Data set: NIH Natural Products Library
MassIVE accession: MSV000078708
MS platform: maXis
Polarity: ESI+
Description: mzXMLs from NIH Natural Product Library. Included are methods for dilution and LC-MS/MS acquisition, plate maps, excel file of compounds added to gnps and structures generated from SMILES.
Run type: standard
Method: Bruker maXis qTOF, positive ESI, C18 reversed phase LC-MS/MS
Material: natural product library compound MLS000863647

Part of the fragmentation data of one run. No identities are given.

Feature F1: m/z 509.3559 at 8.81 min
strong (>30%): 113.014 123.087 128.954 129.983 172.134 184.890 271.041 335.089 354.820 371.179 422.962 469.328 506.338 507.232 507.328 509.356
medium (5-30%): 205.112 244.116 286.118 329.177 351.226 446.283

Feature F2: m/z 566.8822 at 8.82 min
strong (>30%): 116.073 129.983 158.964 199.131 226.951 240.229 283.163 293.886 295.102 308.290 310.313 311.310 323.937 355.116 409.300 415.281 421.150 469.259 520.310 563.379 564.392 565.371

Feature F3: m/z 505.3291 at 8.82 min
strong (>30%): 226.950 250.183 371.203 372.174 505.332
medium (5-30%): 129.022 144.008 158.961 184.890 202.130 223.050 224.136 226.221 232.014 290.817 320.122 346.164 431.333 443.215 503.305 503.350 503.388

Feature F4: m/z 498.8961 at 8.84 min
strong (>30%): 158.964 184.885 226.956 227.124 233.086 239.970 273.261 283.274 294.942 312.291 325.056 331.279 334.355 411.378 496.341 496.851
medium (5-30%): 244.839 314.956 345.199 357.145 429.212 497.273

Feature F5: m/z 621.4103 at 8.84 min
strong (>30%): 138.125 155.069 158.964 175.077 175.958 197.131 224.188 311.306 317.196 340.362 340.394 365.229 412.161 452.105 494.414 533.376 552.356 607.434 618.444 618.563 619.099 619.424

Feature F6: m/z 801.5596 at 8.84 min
strong (>30%): 107.060 137.107 147.998 158.963 172.184 226.955 240.767 243.939 281.195 299.021 303.147 329.239 353.282 396.878 447.902 531.333 586.442 595.539 663.411 681.791 738.521 797.559

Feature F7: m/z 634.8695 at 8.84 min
strong (>30%): 106.953 145.081 158.964 179.823 184.889 197.973 226.952 283.256 283.266 311.279 311.304 327.937 371.213 469.192 546.422 612.251 620.949 623.516 631.595 632.444 632.954 633.355

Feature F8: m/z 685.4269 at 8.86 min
strong (>30%): 685.436
medium (5-30%): 129.992 176.071 226.952 227.952 232.094 243.950 278.754 304.984 326.084 365.164 369.260 373.172 375.316 383.169 518.329 551.337 616.420 651.419 681.488 683.388 683.468

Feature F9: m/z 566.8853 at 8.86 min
strong (>30%): 158.966 226.956 563.393 564.401
medium (5-30%): 181.090 184.987 211.099 216.926 253.272 255.908 256.265 311.300 330.006 330.324 445.293 511.370 530.443 560.893 562.879 564.370 565.243 565.354

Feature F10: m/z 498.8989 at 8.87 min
strong (>30%): 129.989 146.928 151.148 158.964 192.067 226.952 241.134 256.061 256.226 276.154 293.038 371.164 373.160 375.154 376.200 406.143 414.326 425.468 457.271 495.553 496.342 497.324

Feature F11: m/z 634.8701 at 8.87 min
strong (>30%): 125.076 158.963 226.950 248.013 631.450 632.443
medium (5-30%): 102.141 150.977 158.844 222.977 227.960 252.883 283.268 325.175 362.948 427.227 437.186 475.225 509.311 603.375 631.638 632.063

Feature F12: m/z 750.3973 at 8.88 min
strong (>30%): 709.383 710.387 711.381
medium (5-30%): 173.134 315.061 401.197 631.430 693.347 694.362 695.355 696.343 712.380
weak (<5%): 505.200 521.224 653.315 654.338 692.779 710.160

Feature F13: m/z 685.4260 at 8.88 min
strong (>30%): 101.055 103.969 122.102 128.959 158.964 189.176 218.917 226.950 232.983 243.938 264.887 267.007 297.271 298.288 307.107 311.292 312.305 350.023 379.154 545.664 637.252 683.438

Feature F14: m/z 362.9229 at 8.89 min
strong (>30%): 158.967 226.965 229.147 239.841 298.195 305.213 322.989 332.142 346.165 360.357 361.124
medium (5-30%): 210.123 246.079 274.209 289.908 290.783 361.155

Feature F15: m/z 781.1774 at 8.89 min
strong (>30%): 122.096 159.965 185.897 216.914 218.917 270.985 287.993 333.703 359.881 365.194 367.232 439.152 493.167 628.051 677.375 701.013 757.364 777.516 779.474 779.535 779.604 779.660

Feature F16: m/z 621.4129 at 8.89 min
strong (>30%): 621.418
medium (5-30%): 129.996 132.986 158.966 159.105 171.058 176.788 187.147 226.940 270.007 283.263 305.174 308.182 313.188 349.182 358.372 401.279 421.196 576.130 618.461 619.425 619.568

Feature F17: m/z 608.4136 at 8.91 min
strong (>30%): 608.417
medium (5-30%): 129.988 158.973 160.950 200.953 221.084 227.174 243.932 283.267 284.951 285.020 334.058 401.195 483.346 487.340 525.307 536.325 605.384 605.424 606.358 606.389 606.829

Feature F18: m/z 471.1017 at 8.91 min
strong (>30%): 116.053 172.117
medium (5-30%): 105.056 114.034 124.920 128.143 133.976 227.252 233.116 251.046 278.112 286.037 288.037 344.145 354.839 356.231 367.212 426.272 468.385 469.272 469.339 469.389

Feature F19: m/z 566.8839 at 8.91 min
strong (>30%): 158.966 184.983 216.934 226.950 252.872 258.217 372.179 395.257 452.417 532.869 563.385 564.379 565.255
medium (5-30%): 184.899 227.955 230.930 282.281 309.150 324.084 371.239 496.464 564.594

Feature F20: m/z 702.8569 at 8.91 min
strong (>30%): 158.965 226.950
medium (5-30%): 129.990 132.995 134.016 150.935 169.826 231.003 233.943 251.068 263.153 265.960 269.206 291.979 343.942 362.930 393.305 483.223 488.342 659.544 662.548 669.946

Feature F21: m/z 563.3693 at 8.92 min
strong (>30%): 104.988 123.945 135.979 156.140 158.961 210.160 224.987 226.956 252.875 259.126 281.291 327.670 360.904 363.381 376.450 473.295 505.382 532.355 540.908 560.384 560.508 561.397

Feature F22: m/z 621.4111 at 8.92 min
strong (>30%): 105.068 129.993 158.968 216.927 226.956 265.973 266.177 278.175 287.942 307.920 310.310 341.389 345.938 419.245 453.705 523.238 536.759 537.045 563.369 579.325 619.437 619.555

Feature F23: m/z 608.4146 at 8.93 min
strong (>30%): 608.422
medium (5-30%): 255.229 282.275 283.254 283.310 322.152 431.452 565.261 593.217 605.241 605.420 605.486 605.549 605.580 606.153 606.400
weak (<5%): 129.990 199.094 221.093 226.951 576.396 606.339

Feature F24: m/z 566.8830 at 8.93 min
strong (>30%): 106.043 132.983 158.964 160.070 174.132 177.071 226.950 279.032 283.271 295.311 299.353 310.317 311.120 325.296 347.246 355.258 365.152 563.477 563.864 564.374 565.297 565.347

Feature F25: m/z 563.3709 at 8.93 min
strong (>30%): 158.963 226.956 561.398 563.375
medium (5-30%): 223.142 233.101 252.882 282.281 292.928 305.188 309.168 310.328 313.357 338.164 366.716 426.132 442.461 483.131 497.418 519.334 560.383 560.510

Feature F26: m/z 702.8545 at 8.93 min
strong (>30%): 158.964 226.951
medium (5-30%): 107.968 122.094 135.003 142.990 158.991 184.891 197.980 200.955 243.945 262.943 286.953 294.926 300.136 374.271 377.938 438.296 474.317 565.132 573.576 669.447

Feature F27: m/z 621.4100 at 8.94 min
strong (>30%): 129.985 158.969 165.066 173.089 175.955 197.975 216.919 226.952 242.957 243.945 301.026 302.952 311.294 340.360 421.869 480.876 562.622 603.412 617.920 618.433 619.437 619.505

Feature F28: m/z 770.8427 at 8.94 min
strong (>30%): 226.954 362.922 463.808
medium (5-30%): 129.989 141.166 155.068 158.962 159.962 171.094 208.964 216.922 217.095 265.964 283.270 371.231 400.920 411.287 411.324 417.019 430.925 493.391 653.414

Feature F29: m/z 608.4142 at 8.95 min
strong (>30%): 608.421
medium (5-30%): 132.981 163.073 190.028 204.136 205.965 221.084 221.978 260.108 282.288 283.109 283.263 317.050 386.878 540.861 573.343 576.382 594.474 602.161 605.423 605.555 606.891

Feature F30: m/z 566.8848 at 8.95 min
strong (>30%): 158.961 226.952 242.849 298.717 304.034 310.320 563.386 564.388 565.372
medium (5-30%): 162.938 224.784 227.952 240.961 298.346 311.208 320.985 366.895 434.899 541.204 563.199 564.456 564.650

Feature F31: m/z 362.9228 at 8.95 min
strong (>30%): 110.942 125.018 144.097 158.961 160.968 215.047 251.097 282.052 284.303 314.185 331.145 345.228 360.186 361.184
medium (5-30%): 255.175 307.117 334.776 344.204

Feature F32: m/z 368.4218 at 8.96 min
strong (>30%): 183.115 282.282 282.293 301.161 311.057 312.192 320.058 324.334 325.334 336.906 338.153 349.181 357.818 366.053 366.370 366.895

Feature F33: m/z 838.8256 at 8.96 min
strong (>30%): 129.993 136.839 158.963 183.053 216.931 226.951 227.958 228.951 242.920 250.120 251.081 268.951 294.939 362.932 419.918 441.093 458.824 496.784 650.848 679.401 699.463 771.522

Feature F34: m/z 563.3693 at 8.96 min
strong (>30%): 158.964 226.955 282.287 561.394 563.374
medium (5-30%): 129.989 179.972 184.905 198.127 201.822 204.127 281.301 287.149 309.318 312.336 366.107 421.257 530.368 560.358 560.398 561.235 561.482

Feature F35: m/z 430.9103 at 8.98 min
strong (>30%): 158.965 159.974 160.970 182.899 273.165 310.289 311.295 312.295 363.279 429.327
medium (5-30%): 107.937 131.121 163.002 170.091 209.125 226.949 227.952 252.878 312.927 313.297 327.306 405.147

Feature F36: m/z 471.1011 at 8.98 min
strong (>30%): 116.054 161.086 172.116 469.329
medium (5-30%): 99.042 116.072 116.109 117.053 134.999 159.069 160.869 173.124 197.978 246.010 268.036 278.899 279.920 286.024 288.040 321.224 405.087 468.389

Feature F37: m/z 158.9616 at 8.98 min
strong (>30%): 118.054 130.055 132.079 145.079 146.085 157.087

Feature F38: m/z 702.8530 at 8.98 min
strong (>30%): 158.964 226.952
medium (5-30%): 122.095 129.982 152.123 219.958 234.885 252.875 255.124 261.088 294.935 302.177 310.310 343.239 415.979 417.344 508.128 635.403 669.954 699.678 699.973 700.521

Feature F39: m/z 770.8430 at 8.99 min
strong (>30%): 158.964 226.954
medium (5-30%): 108.071 140.932 172.116 174.114 189.132 194.232 226.829 227.964 228.950 269.140 279.165 294.943 296.903 347.176 412.229 430.900 473.078 561.367 581.304 695.888

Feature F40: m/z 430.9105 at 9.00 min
strong (>30%): 158.966 311.293 429.310
medium (5-30%): 116.049 121.096 145.959 185.015 185.116 193.080 208.265 226.956 250.781 257.849 299.167 311.179 312.297 325.080 331.227 359.208 393.280 406.028 429.366

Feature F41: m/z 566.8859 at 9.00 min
strong (>30%): 158.962 226.951 227.948 453.268 532.358 563.368 563.888 564.376
medium (5-30%): 159.969 175.116 208.892 282.289 349.415 369.124 369.339 371.163 430.237 433.285 483.261 488.174 505.994 564.833

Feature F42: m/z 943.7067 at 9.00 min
strong (>30%): 943.718
medium (5-30%): 158.963 207.095 226.950 294.941 312.926 362.932 379.905 495.216 507.293 514.627 561.833 566.888 607.360 719.476 720.462 831.590 832.606 833.571 874.626 910.611 939.533

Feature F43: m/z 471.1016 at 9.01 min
strong (>30%): 116.054 129.990 133.981 172.115
medium (5-30%): 143.066 155.083 171.008 173.120 174.108 197.978 204.089 213.107 218.066 226.952 234.034 253.882 468.536 468.672 469.232 469.318 469.362 469.426

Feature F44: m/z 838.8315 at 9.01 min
strong (>30%): 226.952 362.929
medium (5-30%): 152.954 158.964 174.124 218.916 225.204 228.950 255.935 270.978 276.924 329.245 347.724 349.010 430.919 486.913 489.199 534.813 573.174 711.084 752.423 780.012

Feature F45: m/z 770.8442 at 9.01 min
strong (>30%): 158.964 226.951
medium (5-30%): 155.934 158.071 242.933 301.146 321.865 352.898 362.929 363.926 383.143 388.307 397.205 430.917 456.834 601.452 633.247 706.057 763.481 768.449 768.531 768.694

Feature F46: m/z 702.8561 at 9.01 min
strong (>30%): 158.965 226.950
medium (5-30%): 121.064 122.097 132.992 162.020 188.109 207.152 235.101 265.976 294.907 296.892 312.328 362.126 362.927 363.961 376.171 377.960 390.271 699.703 700.383 700.493

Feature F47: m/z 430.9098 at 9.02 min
strong (>30%): 158.965 311.293
medium (5-30%): 95.877 118.868 125.098 130.088 143.109 184.991 196.951 198.971 215.786 226.953 237.150 270.072 309.332 310.285 311.207 311.327 393.166 402.144 412.244 429.326

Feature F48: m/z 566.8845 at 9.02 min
strong (>30%): 158.964 159.963 226.952 279.101 546.322 563.377 564.366 564.592
medium (5-30%): 122.099 223.990 227.953 268.266 311.292 311.931 335.242 362.918 371.146 380.996 469.340 494.014 532.340 564.412

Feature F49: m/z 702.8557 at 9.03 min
strong (>30%): 158.964 226.951
medium (5-30%): 109.079 135.119 152.121 157.974 218.911 223.103 228.961 231.024 265.986 285.119 289.108 295.088 302.184 302.803 366.910 371.219 459.315 542.871 659.410 672.921

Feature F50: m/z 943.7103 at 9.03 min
strong (>30%): 831.601 943.714
medium (5-30%): 112.904 159.974 193.077 200.966 226.948 260.959 315.898 329.237 393.202 468.793 480.893 537.383 538.179 634.871 658.108 719.506 833.507 834.585 867.759 941.688

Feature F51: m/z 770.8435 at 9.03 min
strong (>30%): 158.965 226.953
medium (5-30%): 104.956 116.053 159.971 194.782 195.007 217.103 226.257 245.090 265.961 295.947 310.856 326.841 362.927 430.917 465.356 567.902 624.851 675.375 716.439 769.250

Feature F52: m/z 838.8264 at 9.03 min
strong (>30%): 158.966 226.953 362.927
medium (5-30%): 133.171 150.935 159.965 175.867 226.985 227.957 230.927 295.111 299.054 316.160 352.902 414.121 421.256 430.910 432.925 547.979 571.889 673.902 818.378

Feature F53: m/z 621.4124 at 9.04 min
strong (>30%): 621.413
medium (5-30%): 129.987 145.959 158.969 174.934 175.957 177.089 204.053 223.032 242.957 309.331 311.300 333.072 340.352 357.377 358.379 490.270 523.208 578.337 584.379 616.081 619.866

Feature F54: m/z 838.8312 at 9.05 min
strong (>30%): 158.965 226.951 362.926
medium (5-30%): 107.074 112.140 129.146 129.989 135.114 199.175 227.956 242.923 264.711 295.085 310.885 334.929 430.921 455.865 472.809 537.394 634.124 634.871 714.512

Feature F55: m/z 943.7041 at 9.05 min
strong (>30%): 943.718
medium (5-30%): 142.144 153.809 158.965 226.950 259.915 265.962 266.986 379.894 401.930 431.940 518.848 540.911 589.337 634.866 701.445 721.456 732.009 745.517 831.584 832.588 833.577

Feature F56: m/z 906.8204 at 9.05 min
strong (>30%): 158.967 226.953 362.928
medium (5-30%): 131.169 148.078 150.185 155.972 227.954 242.095 242.920 265.966 294.931 334.281 345.224 363.935 430.910 484.799 498.903 535.315 595.012 770.084 903.648

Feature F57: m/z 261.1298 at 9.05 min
strong (>30%): 216.066 219.096 245.122 246.085 248.120
medium (5-30%): 102.084 148.121 199.139 206.108 230.048 230.093 233.110 246.128 247.116

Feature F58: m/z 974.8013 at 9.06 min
strong (>30%): 226.952 362.926
medium (5-30%): 126.034 158.964 226.847 264.718 294.946 313.240 378.835 386.212 406.241 430.914 431.915 437.188 459.177 478.113 498.891 526.958 624.841 629.406 865.755 936.559

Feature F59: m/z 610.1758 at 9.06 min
strong (>30%): 147.065 158.961 184.894 200.955 221.082 251.980 267.001 268.978 281.051 282.054 282.281 283.263 285.006 299.063 299.095 327.972 355.066 356.074 357.066 400.981 414.348 607.405

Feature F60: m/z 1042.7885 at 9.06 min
strong (>30%): 158.963 226.952 362.927 430.915
medium (5-30%): 159.964 163.172 227.952 256.968 267.966 292.935 400.222 498.905 529.795 566.883 566.932 568.918 634.893 713.964 720.280 796.817 872.649 908.804

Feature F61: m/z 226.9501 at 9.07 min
strong (>30%): 143.078 182.104 183.088 197.109 198.118 209.104 213.142 225.139
medium (5-30%): 96.903 140.056 158.094 166.060 168.079 169.081 170.101 171.101 184.096 185.113 210.107 211.113 213.119 225.159

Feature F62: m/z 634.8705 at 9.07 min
strong (>30%): 158.963 226.952
medium (5-30%): 96.979 117.109 184.885 226.985 230.993 240.954 242.963 251.150 283.269 296.145 298.919 310.306 311.293 345.989 362.929 369.907 417.660 430.906 523.318 594.657

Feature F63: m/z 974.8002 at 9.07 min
strong (>30%): 158.963 226.951
medium (5-30%): 161.094 161.862 202.039 206.211 215.108 268.964 269.954 294.939 307.123 329.251 336.008 362.928 365.105 402.930 430.913 464.909 526.789 538.932 566.883 703.393
